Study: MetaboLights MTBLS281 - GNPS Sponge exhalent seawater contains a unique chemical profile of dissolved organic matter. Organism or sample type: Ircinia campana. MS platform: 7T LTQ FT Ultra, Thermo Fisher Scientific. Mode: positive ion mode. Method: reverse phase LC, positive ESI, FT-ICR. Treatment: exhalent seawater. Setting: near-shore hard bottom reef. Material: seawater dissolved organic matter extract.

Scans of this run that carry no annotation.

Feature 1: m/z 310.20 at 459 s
250.1408 13.9 / 264.1633 16.1 / 265.0244 4.3 / 266.1492 17.9 / 274.1382 11.3 / 278.1345 4.9 / 282.1533 10.3 / 291.1934 9.4 / 292.0649 100.0 / 293.0526 11.2

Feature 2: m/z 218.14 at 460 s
125.9134 6.2 / 145.0017 5.2 / 167.8989 13.3 / 172.1176 3.6 / 176.0798 5.0 / 183.0670 100.0 / 186.0908 6.3 / 190.0595 7.5 / 200.1417 29.0 / 200.9470 93.8

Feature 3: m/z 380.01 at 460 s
275.0600 4.1 / 276.0488 6.9 / 289.9899 7.4 / 315.9908 3.7 / 317.9526 10.2 / 334.0959 11.0 / 336.1090 4.7 / 361.1881 14.2 / 361.9833 100.0 / 363.1042 4.2

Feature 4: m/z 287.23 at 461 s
83.9082 21.0 / 130.0108 100.0 / 189.0869 11.6 / 210.1131 11.2 / 228.1016 66.3 / 241.1161 14.4 / 243.1337 15.4 / 250.9486 12.1 / 269.1226 71.4 / 270.0597 35.8

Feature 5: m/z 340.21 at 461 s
264.1349 56.8 / 280.0870 5.4 / 282.1794 66.6 / 294.1751 14.5 / 296.1826 9.8 / 304.0902 16.5 / 308.2018 4.8 / 322.1101 100.0 / 323.0947 20.7 / 331.1214 7.5

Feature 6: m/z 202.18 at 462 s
100.0142 10.2 / 142.0494 100.0 / 184.0055 3.8

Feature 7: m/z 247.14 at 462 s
174.1923 4.3 / 187.2100 4.7 / 188.0957 7.1 / 201.0985 9.9 / 202.1404 8.4 / 203.1003 13.4 / 219.1518 20.3 / 228.2341 5.4 / 229.1229 100.0 / 230.0927 23.3

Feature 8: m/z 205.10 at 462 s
145.0163 16.4 / 158.9795 48.4 / 159.9293 12.3 / 160.9469 10.5 / 162.9798 29.0 / 168.8308 11.9 / 176.0896 21.3 / 176.9440 44.8 / 187.0387 100.0 / 188.0169 17.3

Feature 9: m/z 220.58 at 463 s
164.0766 9.1 / 175.0603 9.5 / 176.1907 17.8 / 177.0672 21.7 / 178.0569 16.2 / 191.9534 15.1 / 193.2149 8.5 / 202.0395 100.0 / 203.0187 85.4 / 204.0633 12.3

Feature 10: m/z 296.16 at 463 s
162.0412 66.1 / 222.2031 5.8 / 234.1796 5.9 / 236.1351 16.1 / 250.1419 16.1 / 252.0542 7.2 / 259.9765 8.2 / 277.0867 17.3 / 278.1300 100.0 / 278.9628 15.4

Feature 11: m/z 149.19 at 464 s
72.9025 95.0 / 93.0600 2.7 / 106.8546 5.1 / 116.9436 44.9 / 121.0366 16.7 / 130.9808 100.0

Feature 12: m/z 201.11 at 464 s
85.9739 7.9 / 128.8603 14.3 / 140.9122 10.2 / 155.0619 9.1 / 159.0477 6.7 / 159.8865 11.9 / 169.0920 9.2 / 173.1139 34.1 / 183.0454 100.0 / 184.0064 14.6

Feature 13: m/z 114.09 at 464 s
67.9062 7.5 / 68.8855 9.1 / 70.9728 2.7 / 71.9601 4.4 / 72.8759 100.0 / 78.9048 38.8 / 83.9189 2.7 / 84.9740 2.5 / 86.0586 3.5 / 95.9806 50.5

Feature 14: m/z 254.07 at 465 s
87.9606 51.2 / 101.9830 30.0 / 129.9198 16.5 / 148.0688 27.2 / 161.9551 19.0 / 180.0090 34.5 / 207.0560 12.3 / 208.1610 12.1 / 235.0935 49.3 / 236.0372 100.0

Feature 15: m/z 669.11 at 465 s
606.2625 9.0 / 607.3325 10.0 / 608.2386 9.1 / 624.2929 13.3 / 625.3143 29.2 / 632.1915 9.8 / 633.1202 26.9 / 650.2219 58.7 / 651.2394 100.0 / 652.2859 9.9

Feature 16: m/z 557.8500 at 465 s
496.1942 8.6 / 513.1175 20.3 / 514.3339 10.9 / 520.9598 16.9 / 522.0428 24.5 / 522.9468 8.4 / 539.1399 100.0 / 540.1044 92.7 / 540.9430 26.9 / 548.9164 19.4

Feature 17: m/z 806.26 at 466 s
523.5747 15.2 / 659.0176 13.5 / 744.1024 37.3 / 747.0154 13.7 / 762.2401 22.1 / 770.2576 16.9 / 784.0600 22.7 / 787.4399 63.9 / 788.1807 100.0 / 796.7054 18.4

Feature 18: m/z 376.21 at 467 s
314.2661 36.8 / 315.2213 8.7 / 316.1317 5.2 / 330.1277 13.0 / 332.1425 13.2 / 340.1383 6.8 / 341.1259 4.5 / 357.1434 11.1 / 358.1821 100.0 / 359.0902 36.8

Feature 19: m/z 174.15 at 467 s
97.9777 23.1 / 114.0212 6.3 / 116.0210 15.8 / 127.8965 2.1 / 131.9458 4.3 / 132.9494 2.4 / 138.0428 7.4 / 145.9984 2.0 / 156.0113 100.0 / 157.1753 2.7

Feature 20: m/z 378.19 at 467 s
315.1621 12.5 / 316.2465 11.3 / 332.1336 16.0 / 333.0954 10.4 / 334.1472 19.9 / 342.1322 10.4 / 359.1422 40.4 / 360.1552 100.0 / 361.0778 32.2 / 378.1859 12.9

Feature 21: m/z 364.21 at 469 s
302.1590 9.6 / 304.1104 8.2 / 318.1391 21.6 / 319.1507 13.7 / 320.1206 18.8 / 328.1453 11.8 / 332.1223 30.1 / 345.2346 8.3 / 346.0990 100.0 / 347.0963 32.2

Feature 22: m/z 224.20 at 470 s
128.0346 100.0 / 130.0090 8.5 / 148.0177 2.7 / 149.9866 6.2 / 178.1673 3.0 / 180.2159 2.0 / 182.0269 3.1 / 196.0732 3.3 / 206.0613 34.3 / 207.0166 4.6

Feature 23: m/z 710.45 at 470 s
606.1686 6.1 / 649.1589 11.7 / 666.2651 19.8 / 667.2473 5.8 / 674.2708 7.5 / 675.0781 13.0 / 688.3459 9.3 / 692.1199 100.0 / 693.0512 44.7 / 701.5969 8.6

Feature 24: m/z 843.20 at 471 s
397.3418 9.7 / 545.9315 12.1 / 698.6621 11.4 / 750.4531 14.1 / 763.5685 14.7 / 799.3827 26.8 / 806.7062 9.3 / 824.2538 11.1 / 825.0635 100.0 / 826.6069 17.9

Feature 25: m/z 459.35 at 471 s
397.1817 7.7 / 398.0932 8.8 / 413.2274 7.1 / 414.1414 7.2 / 415.2648 26.6 / 416.1896 17.6 / 423.0928 15.2 / 424.2510 6.7 / 441.1087 100.0 / 442.1831 73.4

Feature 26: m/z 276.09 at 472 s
142.9892 16.5 / 172.0744 12.4 / 174.0730 21.3 / 230.0710 7.5 / 231.9522 6.9 / 234.0742 7.8 / 248.0040 5.4 / 257.2239 7.3 / 258.0410 100.0 / 259.0331 4.4

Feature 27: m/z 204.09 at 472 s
125.9411 40.3 / 130.0298 2.7 / 136.1027 2.7 / 138.1008 7.8 / 143.9737 17.3 / 162.0846 8.5 / 167.9784 34.3 / 176.0511 10.7 / 185.9659 100.0 / 187.0851 3.4

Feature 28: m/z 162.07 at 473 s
118.9055 44.9 / 119.8722 100.0 / 133.9361 2.3 / 136.9972 2.5 / 138.0118 6.3 / 143.9944 2.8

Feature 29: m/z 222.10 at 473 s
87.9222 17.6 / 98.0906 8.2 / 115.9935 25.6 / 130.0176 37.2 / 144.0898 8.8 / 147.9517 66.3 / 161.9778 5.9 / 180.0966 7.0 / 203.0504 10.6 / 204.0394 100.0

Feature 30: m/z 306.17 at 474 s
246.1313 9.8 / 260.1250 16.8 / 262.1927 13.1 / 263.1364 11.7 / 270.1418 9.4 / 274.0867 23.3 / 278.2204 10.0 / 287.2258 12.4 / 288.1358 100.0 / 289.1855 24.5

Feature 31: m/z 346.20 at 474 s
248.1091 19.3 / 272.0894 8.3 / 274.2432 8.2 / 284.1543 9.4 / 300.1165 22.5 / 302.1734 25.0 / 310.1874 7.9 / 318.2113 8.0 / 328.1857 100.0 / 329.1364 40.4

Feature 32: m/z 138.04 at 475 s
80.0291 3.6 / 82.0249 8.9 / 95.0583 3.3 / 95.9065 100.0 / 96.9524 35.6 / 109.9460 89.6 / 110.9912 16.4 / 119.9539 70.4 / 120.9852 8.3 / 123.0527 4.7

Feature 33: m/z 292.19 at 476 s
99.9432 7.6 / 147.0864 12.3 / 174.0162 7.4 / 230.2262 7.5 / 246.0528 19.8 / 248.1097 11.6 / 256.0601 8.6 / 264.1439 7.9 / 274.0392 100.0 / 275.0707 21.9

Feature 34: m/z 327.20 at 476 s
133.0036 100.0 / 176.9743 42.7 / 221.0375 24.5 / 239.1335 25.9 / 265.1337 7.2 / 281.0958 11.2 / 283.0740 23.0 / 291.0724 5.4 / 309.0803 63.1 / 310.0931 10.1

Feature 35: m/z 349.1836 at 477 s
287.9530 5.1 / 303.1258 13.1 / 304.1995 14.3 / 305.1430 13.0 / 312.2289 5.8 / 313.0042 6.5 / 321.2040 8.7 / 330.2640 25.2 / 331.1011 100.0 / 332.0566 22.1

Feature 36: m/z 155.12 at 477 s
72.9261 93.0 / 93.0220 14.5 / 95.0118 82.5 / 96.9354 32.0 / 99.0003 20.7 / 108.9239 45.0 / 113.0132 28.3 / 113.9464 30.7 / 126.9785 21.4 / 136.9986 100.0

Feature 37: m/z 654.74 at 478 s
500.4938 5.9 / 592.2448 10.5 / 593.0736 6.8 / 610.2561 23.9 / 611.2490 17.0 / 617.9884 13.8 / 618.9376 16.6 / 636.0740 100.0 / 637.1641 85.1 / 638.0339 7.6

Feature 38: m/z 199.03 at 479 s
82.9442 27.5 / 93.0187 20.4 / 96.9679 45.9 / 106.9681 22.7 / 121.0388 18.5 / 153.0078 17.6 / 157.9544 34.8 / 171.1574 18.1 / 180.1386 17.0 / 181.0150 100.0

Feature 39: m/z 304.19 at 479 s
216.1366 4.7 / 230.1366 4.5 / 244.1263 7.0 / 258.1092 66.7 / 259.0922 6.1 / 260.1688 15.5 / 268.1514 6.4 / 276.1562 6.9 / 286.1492 100.0 / 287.0488 18.1

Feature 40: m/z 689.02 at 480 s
643.0969 11.3 / 644.1603 39.5 / 645.1052 20.6 / 652.2831 13.4 / 652.9937 13.9 / 653.7017 10.5 / 670.1140 100.0 / 671.1132 80.4 / 679.5687 9.0 / 680.6652 12.4

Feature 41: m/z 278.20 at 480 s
156.0240 7.6 / 174.1076 100.0 / 218.1036 4.6 / 232.0966 8.4 / 234.1544 5.4 / 236.1427 25.6 / 241.9956 4.5 / 250.2007 3.3 / 260.1395 44.1 / 260.9908 7.6

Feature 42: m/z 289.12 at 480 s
228.0662 2.8 / 242.2774 2.3 / 243.0179 5.5 / 244.1211 2.5 / 245.0906 11.0 / 253.0411 19.6 / 261.1044 4.7 / 270.1993 8.6 / 271.1462 100.0 / 272.0150 5.4

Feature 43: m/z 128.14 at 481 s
71.9565 6.0 / 81.9064 10.8 / 82.9683 88.0 / 84.9497 9.2 / 85.8755 30.1 / 86.9883 7.6 / 99.9402 40.4 / 100.9386 13.1 / 109.9236 44.6 / 110.9490 100.0

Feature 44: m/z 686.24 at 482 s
623.2717 7.7 / 624.1671 12.4 / 626.3602 6.8 / 642.1163 25.7 / 649.1408 8.4 / 650.2432 8.7 / 650.9719 9.7 / 667.2300 46.6 / 668.1964 100.0 / 669.0435 14.7

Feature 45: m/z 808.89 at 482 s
545.3583 12.3 / 746.3486 11.6 / 759.0021 10.1 / 764.1803 37.3 / 765.2811 11.8 / 772.2599 45.7 / 777.1855 12.6 / 790.1806 100.0 / 790.9987 34.6 / 799.5382 29.5

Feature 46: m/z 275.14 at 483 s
215.1751 3.3 / 216.0493 3.1 / 229.0855 7.9 / 229.9975 2.7 / 231.1142 10.9 / 233.1656 3.4 / 245.1416 8.5 / 247.1329 8.6 / 257.1141 100.0 / 258.1277 5.7

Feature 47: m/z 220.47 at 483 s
159.9212 11.6 / 174.1360 13.4 / 175.0158 13.7 / 176.0630 13.7 / 177.0099 12.1 / 178.0224 20.3 / 179.1647 12.4 / 192.0511 25.8 / 202.0902 100.0 / 203.1043 88.6

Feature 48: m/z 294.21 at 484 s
232.1831 7.5 / 234.0659 12.1 / 248.0828 11.0 / 249.1194 4.9 / 250.2093 11.3 / 258.0327 7.0 / 259.0773 5.1 / 276.1739 100.0 / 277.1340 15.9 / 284.9340 4.9

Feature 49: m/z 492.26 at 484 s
430.2994 8.5 / 432.1071 6.3 / 439.0617 5.1 / 446.1877 14.1 / 448.2147 11.5 / 456.3304 12.4 / 457.2427 10.4 / 474.1043 100.0 / 475.0766 36.7 / 482.7305 19.7

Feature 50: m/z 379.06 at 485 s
318.1845 3.0 / 332.1236 4.5 / 333.1123 4.7 / 334.1969 4.9 / 335.0892 5.2 / 342.1081 2.3 / 343.0741 3.2 / 360.1621 36.5 / 361.0238 100.0 / 362.1004 4.8

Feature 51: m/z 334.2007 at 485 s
236.1118 17.3 / 260.1120 16.4 / 272.1747 8.7 / 274.1540 21.5 / 288.0979 19.6 / 290.2152 20.4 / 298.1886 13.3 / 306.1241 8.9 / 316.0692 100.0 / 317.0434 25.5

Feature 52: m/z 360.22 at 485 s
262.1779 12.9 / 298.1427 9.2 / 300.1508 5.7 / 314.1923 9.8 / 315.2580 7.5 / 316.1825 12.5 / 324.1620 7.4 / 328.0777 6.9 / 342.1170 100.0 / 343.1054 41.4

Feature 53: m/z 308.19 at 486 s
194.1604 4.7 / 222.0441 4.8 / 244.2545 6.0 / 248.1380 21.7 / 262.0385 10.3 / 263.1329 7.1 / 264.1457 9.9 / 272.1376 7.3 / 290.1316 100.0 / 290.9680 28.8

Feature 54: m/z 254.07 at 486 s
87.9626 46.7 / 102.0874 19.7 / 129.9522 21.0 / 148.0293 100.0 / 161.9789 49.8 / 170.0086 16.9 / 179.9736 32.0 / 235.1059 30.7 / 236.0496 73.6 / 237.1801 10.4

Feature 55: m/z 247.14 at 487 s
146.9640 7.5 / 201.0089 12.5 / 202.0801 5.3 / 202.9701 9.0 / 204.2491 4.4 / 205.1452 4.9 / 219.0576 7.5 / 229.0900 100.0 / 230.0530 13.2 / 232.0921 4.6

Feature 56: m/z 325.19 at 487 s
142.0478 6.4 / 268.1477 13.8 / 269.1077 24.1 / 279.1676 8.9 / 281.1047 7.7 / 289.0622 4.8 / 293.1161 7.6 / 307.1359 100.0 / 308.1085 11.0 / 316.3832 4.3

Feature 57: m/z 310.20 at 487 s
226.1890 8.5 / 248.1440 10.2 / 250.2665 14.4 / 264.1463 12.0 / 265.1049 6.8 / 266.1474 14.2 / 274.1584 8.5 / 291.2708 12.6 / 292.1407 100.0 / 293.1717 12.0

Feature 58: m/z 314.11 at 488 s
110.9020 19.0 / 156.9960 94.6 / 268.0455 14.5 / 269.0474 6.7 / 270.1325 15.5 / 278.0889 8.9 / 282.0315 7.3 / 286.1367 6.4 / 296.0795 100.0 / 297.0912 18.8

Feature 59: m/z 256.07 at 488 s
130.1123 9.5 / 148.0285 29.0 / 150.0418 18.6 / 162.0530 24.0 / 164.0078 12.7 / 182.0832 15.0 / 237.1113 27.9 / 238.0788 100.0 / 239.0893 16.1 / 256.0729 29.9

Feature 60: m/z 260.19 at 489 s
156.0950 100.0 / 197.0063 5.0 / 200.1507 4.6 / 214.1228 14.3 / 215.1465 6.7 / 216.0519 7.9 / 218.0742 43.3 / 232.1165 7.5 / 242.0834 47.9 / 243.1315 16.3

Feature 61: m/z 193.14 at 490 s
58.9688 15.8 / 116.9476 79.0 / 134.9598 14.4 / 146.9905 14.6 / 151.0327 38.0 / 151.8783 17.6 / 155.0796 33.7 / 165.1259 33.7 / 175.0335 100.0 / 176.0663 23.2

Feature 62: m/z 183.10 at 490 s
122.9312 12.4 / 137.0024 5.1 / 141.0079 4.5 / 141.8414 11.9 / 154.9404 4.2 / 165.0109 100.0 / 165.9439 2.3

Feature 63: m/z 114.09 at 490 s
68.9883 14.5 / 71.0488 2.5 / 72.0354 6.2 / 78.8819 46.6 / 83.9118 5.4 / 85.8974 5.7 / 91.1070 2.0 / 95.9786 100.0 / 96.9029 26.2

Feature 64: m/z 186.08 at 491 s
60.0531 3.7 / 125.9574 18.3 / 127.0259 7.6 / 137.9740 7.5 / 139.9636 17.3 / 141.9075 6.2 / 143.9826 28.2 / 158.0956 3.7 / 167.9902 100.0 / 169.1273 4.6

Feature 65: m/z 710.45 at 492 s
546.3078 6.1 / 648.1297 8.5 / 666.2592 11.9 / 667.2951 8.1 / 674.1478 19.3 / 682.4241 6.6 / 692.0417 100.0 / 693.0931 51.5 / 698.3649 6.0 / 700.5347 8.8

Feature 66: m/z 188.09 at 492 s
86.0314 13.4 / 100.0028 16.1 / 125.8951 8.4 / 131.9669 25.6 / 142.0004 100.0 / 146.0410 10.7 / 159.9568 5.4 / 170.0127 40.7 / 170.9545 6.1 / 173.1308 5.4

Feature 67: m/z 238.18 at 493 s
175.9241 2.2 / 178.1000 100.0 / 192.0924 3.3 / 193.0051 2.5 / 209.9976 2.5 / 220.0191 27.9 / 221.0586 3.2

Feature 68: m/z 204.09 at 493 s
125.9510 48.0 / 138.0908 4.5 / 144.0452 12.3 / 158.1050 2.7 / 162.1678 7.6 / 168.0018 26.4 / 176.0652 13.8 / 185.9927 100.0 / 187.0379 6.2 / 188.9146 2.5

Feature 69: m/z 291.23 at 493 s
156.0969 5.7 / 158.0658 20.7 / 174.0869 94.0 / 245.0580 18.8 / 246.1697 6.6 / 247.0773 12.2 / 255.1099 11.2 / 263.1456 15.5 / 273.0423 100.0 / 274.1336 29.3

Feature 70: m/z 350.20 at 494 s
261.1069 5.6 / 288.0961 6.0 / 290.2126 6.5 / 304.2233 18.6 / 306.1848 16.5 / 307.1010 4.9 / 314.1492 10.0 / 317.9893 5.2 / 332.1186 100.0 / 333.1660 26.1

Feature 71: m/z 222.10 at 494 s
87.9552 16.3 / 98.0379 7.6 / 116.0366 21.4 / 130.0129 23.9 / 144.1484 6.7 / 147.9642 65.6 / 179.9096 6.9 / 203.1244 13.9 / 204.0469 100.0 / 222.1024 32.0

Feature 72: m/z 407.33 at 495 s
344.9642 7.0 / 347.0778 5.8 / 348.3035 7.3 / 360.8510 7.8 / 361.3691 6.8 / 362.1495 8.5 / 363.1652 16.5 / 371.1516 8.7 / 389.0571 100.0 / 390.1358 39.5

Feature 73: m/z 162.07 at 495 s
118.9320 47.1 / 119.8610 100.0 / 133.9151 8.9 / 137.8690 4.4 / 144.0043 4.8

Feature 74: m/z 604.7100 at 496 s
524.2138 8.3 / 550.9477 5.6 / 558.2256 14.1 / 560.1288 26.6 / 561.0678 14.1 / 568.2040 12.3 / 569.1763 12.1 / 586.1965 100.0 / 587.1608 77.1 / 595.5859 14.3

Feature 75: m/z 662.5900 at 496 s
603.4123 8.2 / 616.0010 14.7 / 616.7350 9.7 / 618.3978 23.7 / 619.2819 12.8 / 626.2188 31.6 / 627.0496 15.0 / 644.2043 100.0 / 645.1695 89.7 / 653.1064 10.8

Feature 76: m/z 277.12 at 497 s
161.0089 10.6 / 187.0343 12.0 / 231.0020 40.2 / 233.0367 12.6 / 235.1357 7.2 / 242.0480 5.0 / 249.1349 6.7 / 258.1408 5.8 / 259.1358 100.0 / 260.1001 8.7

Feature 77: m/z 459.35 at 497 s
397.1453 6.5 / 413.0380 11.6 / 414.0404 6.4 / 415.1112 22.3 / 416.1347 15.2 / 422.9478 21.4 / 424.0292 9.0 / 441.1397 100.0 / 442.1336 52.3 / 443.1707 6.8

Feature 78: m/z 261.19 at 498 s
156.0806 100.0 / 157.0597 45.8 / 217.0799 3.1 / 218.1061 42.4 / 219.0494 24.5 / 243.0773 3.9 / 246.0352 10.4

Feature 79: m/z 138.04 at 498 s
68.9546 19.8 / 82.0556 7.8 / 95.9432 100.0 / 96.9834 27.9 / 105.9452 7.7 / 109.9198 34.5 / 116.9530 6.2 / 119.9790 38.5 / 121.0561 18.2 / 123.1165 6.2

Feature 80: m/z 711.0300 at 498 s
666.1405 15.5 / 667.2304 34.2 / 674.1835 14.1 / 675.1294 17.5 / 676.1130 10.5 / 679.4091 8.5 / 692.1777 100.0 / 693.1204 99.0 / 701.1873 8.5 / 702.0215 17.1

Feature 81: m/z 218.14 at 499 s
97.9674 2.5 / 115.9935 2.9 / 138.0700 2.6 / 156.0472 94.4 / 168.0100 9.4 / 174.1140 100.0 / 186.0829 5.2 / 190.1359 3.7 / 200.0181 18.8 / 200.9936 2.7

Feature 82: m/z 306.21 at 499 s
220.1271 8.8 / 244.1848 7.6 / 260.1805 19.3 / 261.1409 8.3 / 262.2259 85.1 / 263.1125 6.6 / 270.1505 9.7 / 278.1119 5.3 / 288.1554 100.0 / 289.1932 31.9

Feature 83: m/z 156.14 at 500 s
55.9546 3.2 / 95.9443 18.4 / 97.0179 4.4 / 97.9625 22.1 / 109.9387 15.2 / 112.1109 10.9 / 113.9472 93.0 / 127.9959 9.3 / 138.0551 100.0 / 138.9859 3.4

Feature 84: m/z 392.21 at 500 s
330.2068 8.4 / 332.1255 5.2 / 346.2175 100.0 / 347.2233 13.1 / 348.2602 22.2 / 356.2179 5.9 / 360.1721 4.1 / 374.1544 73.1 / 375.1158 16.9 / 383.0006 7.5

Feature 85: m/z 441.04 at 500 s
378.2652 9.7 / 380.1411 7.9 / 394.1420 12.6 / 396.2135 12.4 / 397.1481 13.1 / 404.1960 10.9 / 405.1218 10.3 / 422.2020 84.9 / 423.0840 100.0 / 424.1994 10.4

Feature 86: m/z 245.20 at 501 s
113.9218 100.0 / 168.0583 16.7 / 186.0368 50.2 / 199.2287 9.8 / 201.1140 5.3 / 203.1021 6.2 / 210.1133 8.1 / 217.1879 11.9 / 227.0614 43.9 / 228.1880 46.7

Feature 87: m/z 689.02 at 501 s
627.3573 14.0 / 643.2360 9.4 / 644.1538 37.9 / 645.1180 18.6 / 652.0892 15.2 / 653.0349 32.2 / 657.1359 9.4 / 670.3207 61.1 / 671.1855 100.0 / 679.9993 16.5

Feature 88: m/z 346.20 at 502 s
248.1714 16.6 / 284.2908 8.6 / 286.2177 7.7 / 300.1483 17.9 / 301.1217 7.5 / 302.1058 16.2 / 310.2489 7.3 / 318.1308 7.8 / 328.1270 100.0 / 329.0277 27.9

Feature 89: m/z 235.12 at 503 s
175.1479 3.7 / 178.9921 12.0 / 189.0473 5.6 / 190.9872 6.7 / 192.0976 2.5 / 193.0508 6.9 / 199.0833 2.5 / 207.1551 7.2 / 217.0538 100.0 / 218.0885 3.6

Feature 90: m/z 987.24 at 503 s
470.2665 37.5 / 525.5544 33.5 / 813.9729 26.0 / 849.1808 56.8 / 924.4171 23.7 / 937.6613 20.8 / 942.3422 42.9 / 954.4268 43.4 / 968.4055 100.0 / 969.3858 72.4

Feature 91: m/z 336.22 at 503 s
272.1888 5.2 / 274.1720 3.7 / 276.1765 3.6 / 290.1700 15.0 / 292.2193 14.0 / 300.1040 12.8 / 301.1978 3.4 / 304.1589 3.7 / 318.2033 100.0 / 319.1349 12.3

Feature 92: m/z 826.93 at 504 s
638.2222 8.5 / 765.1853 8.6 / 783.1236 12.0 / 791.3026 14.4 / 794.0206 10.0 / 800.4307 16.9 / 807.6494 13.0 / 808.2472 100.0 / 809.2880 58.4 / 813.8193 9.4

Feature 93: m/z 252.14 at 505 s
138.1077 5.7 / 165.9926 23.4 / 192.0919 7.2 / 194.1210 80.8 / 206.1301 13.7 / 207.0350 4.4 / 224.1075 5.5 / 233.0432 9.3 / 234.0732 100.0 / 235.0650 21.4

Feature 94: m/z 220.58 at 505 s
174.1485 21.6 / 175.1704 9.9 / 175.9888 12.5 / 178.1205 13.0 / 179.0761 12.8 / 192.0913 17.3 / 193.1766 18.1 / 202.0694 100.0 / 203.0480 65.9 / 204.1461 11.3

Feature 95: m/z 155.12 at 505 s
72.9498 91.5 / 94.9960 17.7 / 109.0265 30.1 / 110.9337 13.4 / 112.9996 27.1 / 113.8906 59.7 / 123.0817 13.7 / 127.0673 50.0 / 136.9907 100.0 / 138.0708 8.8

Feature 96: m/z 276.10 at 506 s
174.0683 8.1 / 175.1407 7.3 / 216.1338 8.0 / 230.1490 14.0 / 232.1370 15.4 / 234.1148 8.1 / 248.2385 7.3 / 257.1474 10.4 / 258.1480 100.0 / 259.1341 7.8

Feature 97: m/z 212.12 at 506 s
93.9179 53.1 / 119.0109 54.4 / 126.0001 4.7 / 138.1500 5.1 / 148.8722 5.0 / 152.1889 13.6 / 166.0329 14.6 / 184.0898 5.5 / 194.0689 100.0 / 194.9862 67.5

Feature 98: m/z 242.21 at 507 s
97.9786 8.8 / 109.0208 28.5 / 115.9886 9.5 / 134.0468 100.0 / 196.1422 4.5 / 200.1510 2.6 / 209.9678 2.9 / 213.9022 2.6 / 224.0516 29.5 / 224.9625 3.3

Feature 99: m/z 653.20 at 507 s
555.0750 7.5 / 590.3073 9.0 / 608.3691 11.8 / 609.1827 20.7 / 617.2835 19.8 / 621.1537 10.8 / 634.2766 36.8 / 635.1539 100.0 / 636.1388 15.1 / 643.4404 7.1

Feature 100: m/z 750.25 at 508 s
687.9387 13.1 / 696.0291 10.4 / 706.1585 18.8 / 713.0271 10.4 / 714.2007 12.9 / 715.2357 12.2 / 719.2132 11.9 / 731.3528 27.5 / 732.1915 100.0 / 733.2705 10.6

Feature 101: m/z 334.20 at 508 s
188.0629 10.4 / 205.0507 15.2 / 274.1926 9.7 / 288.1502 14.8 / 289.1753 9.5 / 290.2043 18.5 / 298.2899 10.8 / 302.0714 9.5 / 316.1571 100.0 / 317.0855 30.6

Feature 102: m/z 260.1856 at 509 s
156.0672 100.0 / 174.1231 2.1 / 201.0711 3.0 / 214.1196 2.2 / 218.1087 37.2 / 232.0276 2.0 / 242.0769 11.1 / 243.0921 3.4

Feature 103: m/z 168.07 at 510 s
107.9429 3.9 / 122.0652 4.1 / 124.0024 8.2 / 125.9432 100.0 / 127.0039 3.6 / 136.0795 5.6 / 138.0493 9.5 / 140.0447 7.8 / 149.9137 36.0 / 150.9634 6.2

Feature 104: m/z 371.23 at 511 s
132.9614 80.5 / 177.0363 76.7 / 221.0700 19.9 / 265.0960 22.0 / 283.1236 31.2 / 326.2821 15.9 / 327.1252 40.8 / 352.3279 39.6 / 353.1275 100.0 / 354.0900 40.5

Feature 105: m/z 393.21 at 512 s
216.0958 7.6 / 300.1136 14.3 / 331.2073 11.6 / 333.1230 6.3 / 347.1620 12.7 / 349.1779 22.3 / 357.0536 12.2 / 361.0721 13.0 / 375.1248 100.0 / 376.1159 23.8

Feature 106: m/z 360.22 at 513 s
298.0818 8.3 / 300.1403 6.2 / 314.1085 19.8 / 315.1573 7.6 / 316.2300 24.9 / 324.1855 14.6 / 325.1585 9.3 / 332.0793 12.2 / 342.1309 100.0 / 343.0838 50.8

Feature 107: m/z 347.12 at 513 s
285.3333 5.5 / 287.0659 5.8 / 301.1094 7.4 / 302.1888 10.7 / 303.1956 6.8 / 311.1207 4.3 / 328.2731 20.0 / 329.1371 100.0 / 330.1866 16.9 / 338.3210 6.1

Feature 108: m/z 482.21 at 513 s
420.2075 8.9 / 436.1005 8.4 / 437.2021 14.1 / 438.1788 16.0 / 446.1362 19.8 / 447.1971 12.1 / 463.1114 38.6 / 464.1192 100.0 / 465.1280 27.6 / 472.8469 13.7

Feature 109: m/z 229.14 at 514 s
147.1072 5.0 / 153.0946 4.5 / 169.8913 3.7 / 183.0155 39.4 / 184.9650 8.0 / 188.0750 8.2 / 197.0444 3.1 / 200.9616 13.0 / 210.9477 100.0 / 212.2349 3.5

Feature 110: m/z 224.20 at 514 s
94.9683 2.7 / 128.0409 95.8 / 130.0772 100.0 / 150.0676 5.1 / 178.1432 3.0 / 206.0729 24.1

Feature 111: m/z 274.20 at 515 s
174.0939 4.4 / 211.0143 41.4 / 214.2436 7.4 / 228.1446 19.0 / 228.9995 100.0 / 230.1149 11.7 / 231.9240 7.7 / 246.0738 7.2 / 256.0912 82.2 / 257.0192 18.1

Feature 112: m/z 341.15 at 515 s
100.0158 32.3 / 278.0776 5.5 / 295.0920 8.4 / 296.1000 100.0 / 297.1695 10.6 / 305.1645 9.9 / 322.2170 21.5 / 323.0744 81.7 / 324.0391 13.7 / 341.1512 9.1

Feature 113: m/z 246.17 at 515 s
131.9454 2.8 / 186.1340 3.2 / 200.0753 6.6 / 202.0785 3.2 / 204.1275 3.8 / 214.0604 2.9 / 215.1006 100.0 / 218.1670 6.9 / 228.0604 31.2 / 229.1019 19.3

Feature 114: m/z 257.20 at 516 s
83.8867 10.2 / 114.0476 4.7 / 144.0185 5.0 / 156.0726 100.0 / 180.0932 2.9 / 198.1217 81.0 / 212.9559 3.9 / 239.1212 49.8 / 240.1518 2.3

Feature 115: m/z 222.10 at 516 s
87.9003 14.5 / 116.0250 21.8 / 129.9985 21.9 / 143.9746 8.4 / 147.9852 62.5 / 176.1415 6.2 / 179.8644 8.8 / 203.9869 100.0 / 205.0544 6.6 / 222.1006 37.7

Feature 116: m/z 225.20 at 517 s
85.9594 2.0 / 94.9228 2.1 / 128.1002 94.5 / 129.0676 22.4 / 130.0654 100.0 / 131.0811 20.2 / 207.0539 12.0

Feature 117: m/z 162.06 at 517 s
71.8841 100.0 / 118.8507 13.2 / 119.9180 44.6 / 133.9277 2.1 / 143.9947 2.9

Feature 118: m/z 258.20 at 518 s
83.8919 10.6 / 114.0521 4.4 / 144.0076 5.3 / 156.0003 100.0 / 157.1365 15.9 / 180.0201 2.6 / 198.1369 76.7 / 199.1209 18.1 / 239.1746 34.3 / 240.0955 23.5
